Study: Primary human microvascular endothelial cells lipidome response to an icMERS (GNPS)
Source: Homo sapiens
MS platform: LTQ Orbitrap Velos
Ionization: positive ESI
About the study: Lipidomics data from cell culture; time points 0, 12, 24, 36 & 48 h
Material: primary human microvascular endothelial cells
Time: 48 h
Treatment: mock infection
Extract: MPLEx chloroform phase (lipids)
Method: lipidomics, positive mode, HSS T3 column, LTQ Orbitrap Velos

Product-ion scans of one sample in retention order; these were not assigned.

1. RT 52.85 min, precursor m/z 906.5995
309.343	100
888.823	68
310.334	36
889.751	31
326.362	29
227.240	20
846.511	19
876.760	18
612.780	17
847.711	16
627.638	13
308.100	13
283.215	12
819.913	12
888.092	10
848.761	10
650.361	10
639.564	10
872.109	9
872.857	9
721.911	9
870.786	8
603.636	8
692.481	8
620.720	8
469.330	8
354.671	7
583.678	7

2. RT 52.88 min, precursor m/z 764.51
184.073	100
283.262	17
227.200	16
623.502	14
255.231	12
124.999	4
95.085	2
91.054	2
313.273	2
131.085	1
109.101	1
119.085	1
239.236	1
105.069	1
579.530	1
93.069	1

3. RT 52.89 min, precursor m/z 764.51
623.549	100
184.067	15
579.594	11
283.272	8
227.230	6
255.266	5
624.222	2
524.355	1

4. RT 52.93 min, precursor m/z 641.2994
624.235	100
267.219	54
339.987	26
623.260	11
622.331	2
249.271	2

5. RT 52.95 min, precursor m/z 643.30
626.242	100
267.270	46
625.301	23
269.275	19
268.274	17
342.054	13
624.413	6
341.127	4
340.127	4
585.611	3
584.292	2
541.528	2
356.416	1
284.179	1
307.191	1
297.021	1

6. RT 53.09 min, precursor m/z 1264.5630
309.314	100
782.684	82
307.258	76
783.686	67
556.865	32
310.313	29
308.244	24
1060.967	22
1246.917	22
1018.689	20
353.429	17
311.383	17
699.760	13
934.442	13
1195.272	12
1163.042	11
575.640	11
1102.990	11
755.465	11
333.182	11
899.012	10
574.820	10
809.761	9
687.546	9
732.824	9
899.720	8
1061.803	8
734.494	8

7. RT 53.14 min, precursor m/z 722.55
184.070	100
362.252	93
364.279	87
361.272	32
359.314	31
704.580	29
185.059	26
662.445	13
598.561	11
186.043	10
581.596	5
677.475	4
705.517	3
365.435	3
362.956	3
666.520	3
264.331	3
336.315	2
387.276	2
597.536	2
484.405	1
347.232	1
203.220	1
537.596	1
663.352	1
482.327	1

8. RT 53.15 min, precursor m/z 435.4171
137.132	100
109.101	87
123.116	83
95.085	58
183.137	58
151.147	45
435.416	41
417.407	41
111.116	39
97.101	37
165.163	34
179.179	31
141.090	25
165.127	24
113.059	23
207.173	22
179.142	19
137.095	16
221.189	16
193.158	16
249.220	16
155.106	15
163.148	15
189.163	14
399.397	14
193.194	14
125.132	14
151.111	14

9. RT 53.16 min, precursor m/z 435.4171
417.402	100
351.327	22
309.289	18
337.324	17
295.270	15
323.304	15
365.323	12
281.255	12
399.392	11
267.231	11
379.318	10
253.218	9
239.196	8
291.259	7
389.428	6
225.183	6
207.192	6
165.159	6
137.120	6
249.265	5
305.321	5
179.140	5
333.328	5
151.187	5
123.105	5
221.258	4
193.178	4
183.121	4

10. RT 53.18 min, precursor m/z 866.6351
681.661	100
808.719	20
184.030	16
735.800	6
848.722	3
849.676	3
734.771	3
627.721	2
255.273	2
807.825	2
525.595	2
733.724	1
806.592	1
413.670	1
831.849	1

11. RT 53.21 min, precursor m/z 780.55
146.981	100
597.482	72
575.501	50
184.073	41
721.474	14
780.546	4
439.220	3
467.251	3
185.076	3
265.251	2
95.085	2
237.220	2
135.116	2
121.101	2
441.236	1
124.999	1
109.101	1
465.235	1
476.311	1
97.101	1

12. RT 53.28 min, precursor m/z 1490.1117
758.649	100
732.625	87
772.666	13
746.647	13
915.679	6
1431.124	6
941.721	5
843.685	1
817.782	1

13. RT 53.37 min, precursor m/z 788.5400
184.072	100
185.076	13
186.077	12
603.531	10
729.478	4
187.080	2
605.487	2
124.999	2
647.487	1
339.288	1
583.507	1

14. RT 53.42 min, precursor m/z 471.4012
359.306	100
134.996	41
247.125	34
358.434	8
113.120	5
201.114	5
117.106	2
183.140	2
107.057	1
356.841	1
453.426	1
313.151	1

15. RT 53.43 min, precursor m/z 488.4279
470.406	100
471.363	68
432.334	21
250.231	10
149.052	8
431.406	7
298.243	5
444.365	5
268.334	4
430.448	4
460.522	4
442.338	4
220.254	3
234.209	3
453.359	3
433.326	3
222.180	3
446.389	3
338.409	3
413.356	3
236.236	3
203.131	3
330.107	2
425.489	2
320.086	2
233.219	2
414.492	2
121.076	2

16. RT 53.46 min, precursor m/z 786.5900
184.073	100
185.076	23
186.077	10
124.999	3

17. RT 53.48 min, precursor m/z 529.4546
412.450	100
473.321	14
239.050	6
297.097	6
511.454	5
132.084	5
161.798	5
92.884	5
189.121	5
96.087	4

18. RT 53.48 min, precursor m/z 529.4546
412.484	100
511.478	73
473.266	23
512.422	18
384.308	4
445.491	4
220.183	4
357.376	4
474.044	3
431.451	3
139.138	3
471.782	3
483.502	3
137.171	3
217.169	2
245.110	2
487.542	2
218.132	2
149.129	2
457.486	2
219.204	2
193.129	2
470.316	2
204.147	2
221.256	2
441.408	2
493.756	2
263.252	2

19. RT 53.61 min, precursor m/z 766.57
625.616	100
184.085	37
624.687	12
623.621	5
581.639	2

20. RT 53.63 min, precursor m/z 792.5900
651.549	100
607.583	51
184.078	41
650.647	24
606.596	9
649.578	7
605.593	7
733.498	1

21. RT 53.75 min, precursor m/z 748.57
184.073	100
185.076	25
186.077	11
748.574	4
124.999	2
359.256	1

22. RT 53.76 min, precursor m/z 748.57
184.054	100
185.029	26
390.258	20
388.232	13
730.503	9
186.056	9
624.523	4
359.243	4
362.205	3
361.270	3
387.234	2
364.232	1

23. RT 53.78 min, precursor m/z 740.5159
184.073	100
313.273	38
95.085	19
91.054	14
119.085	14
109.101	11
105.069	10
133.101	10
203.179	9
599.501	9
93.069	7
330.278	7
124.999	6
131.085	6
121.101	5
123.116	5
117.069	5
107.085	4
367.283	4
282.278	4
147.116	4
97.101	4
145.101	3
239.236	3
135.116	3
171.116	3
157.101	3
161.132	3

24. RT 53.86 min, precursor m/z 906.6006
846.628	100
847.611	99
888.817	67
504.412	36
624.386	30
872.820	23
889.597	21
625.515	20
877.368	15
723.610	14
760.683	14
876.507	13
848.659	13
888.030	12
860.476	12
505.335	10
787.575	10
637.604	8
666.680	7
650.386	7
861.666	7
227.170	7
605.667	7
445.261	6
824.986	6
819.738	6
871.817	6
790.895	6

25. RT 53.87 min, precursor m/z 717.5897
576.573	100
184.076	70
575.817	12
699.666	7
185.064	3

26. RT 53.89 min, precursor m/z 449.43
431.451	100
309.285	30
323.318	29
281.242	26
365.328	26
267.263	26
295.284	25
253.228	20
225.250	20
239.232	19
337.327	18
351.392	18
291.234	17
379.376	17
403.468	16
141.133	15
393.390	14
211.177	13
197.182	11
290.200	10
413.439	10
183.146	10
142.178	10
137.151	10
169.162	9
221.204	9
207.205	9
151.134	9

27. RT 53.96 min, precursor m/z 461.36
289.154	100
303.100	93
141.123	81
155.111	68
307.179	46
99.111	42
85.109	39
443.452	35
321.207	29
149.084	14
405.372	9
83.097	8
113.099	7
222.225	6
404.413	5
123.104	5
167.072	4
442.486	3
403.489	3
151.163	3
177.114	3
233.195	3
275.179	2
223.218	2
433.514	2
97.136	2
425.457	2
377.467	2

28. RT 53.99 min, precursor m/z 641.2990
624.278	100
267.243	58
340.075	21
623.234	10
249.307	5
622.272	2
621.422	1

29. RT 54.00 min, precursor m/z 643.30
626.276	100
267.256	35
269.298	15
625.342	14
268.326	11
342.067	10
340.103	8
341.081	2
587.734	1
249.223	1
585.455	1
137.159	1
531.453	1
399.133	1

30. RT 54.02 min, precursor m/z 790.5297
184.073	100
649.517	36
605.549	17
650.521	6
265.252	6
95.085	5
339.288	4
606.552	3
124.999	3
131.085	3
121.101	3
109.101	3
135.116	3
91.054	2
354.277	2
93.069	2
97.101	2
185.076	2
119.085	2
107.085	2
105.069	2
145.101	2
117.069	2
247.241	2
133.101	2
385.272	2
149.132	2
123.116	2
